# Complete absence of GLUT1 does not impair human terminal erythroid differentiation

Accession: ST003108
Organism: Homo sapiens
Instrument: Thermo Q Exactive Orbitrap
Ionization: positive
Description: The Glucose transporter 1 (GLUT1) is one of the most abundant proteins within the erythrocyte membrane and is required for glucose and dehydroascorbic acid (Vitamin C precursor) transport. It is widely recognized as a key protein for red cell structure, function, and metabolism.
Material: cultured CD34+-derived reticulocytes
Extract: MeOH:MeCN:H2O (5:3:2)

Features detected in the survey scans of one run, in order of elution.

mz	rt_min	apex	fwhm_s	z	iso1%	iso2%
89.507	2.87	5.4e4	22	-	-	-
209.153	2.87	3.3e4	2	-	-	-
453.397	2.87	2.6e4	5	-	-	-
348.347	2.87	1.8e4	4	-	-	-
107.071	2.87	1.7e4	4	-	-	-
385.271	2.87	7.7e3	4	-	-	-
87.005	2.87	7.0e3	15	-	-	-
348.318	2.87	5.7e3	3	-	-	-
408.368	2.88	1.1e5	5	-	-	-
622.443	2.88	1.8e4	13	-	-	-
512.467	2.88	9.6e3	8	-	-	-
429.372	2.88	7.7e3	14	-	-	-
225.196	2.88	5.3e3	6	-	-	-
724.526	2.89	1.9e5	16	1	41	11
520.339	2.89	1.0e5	7	1	33	-
113.964	2.89	4.4e4	38	-	-	-
391.341	2.89	3.4e4	5	-	-	-
414.326	2.89	2.9e4	5	-	-	-
418.747	2.89	1.2e4	17	-	-	-
579.437	2.89	1.1e4	11	-	-	-
393.376	2.89	1.0e4	4	-	-	-
174.953	2.89	9.0e3	18	-	-	-
570.457	2.89	6.7e3	7	-	-	-
767.540	2.90	1.3e5	17	-	-	-
788.519	2.90	8.9e4	17	-	-	-
716.521	2.90	7.3e4	16	1	45	-
746.508	2.90	4.7e4	25	-	-	-
347.315	2.90	2.3e4	5	-	-	-
86.061	2.90	1.0e4	26	-	-	-
410.732	2.90	9.6e3	9	-	-	-
517.370	2.90	7.9e3	8	-	-	-
666.603	2.90	7.2e3	11	-	-	-
773.623	2.90	7.0e3	4	-	-	-
482.323	2.90	6.7e3	10	-	-	-
791.566	2.90	6.1e3	11	-	-	-
355.331	2.91	1.7e5	3	1	21	-
377.313	2.91	1.7e5	3	1	23	-
400.389	2.91	3.8e4	3	-	-	-
110.522	2.91	3.0e4	13	-	-	-
393.347	2.91	2.7e4	3	-	-	-
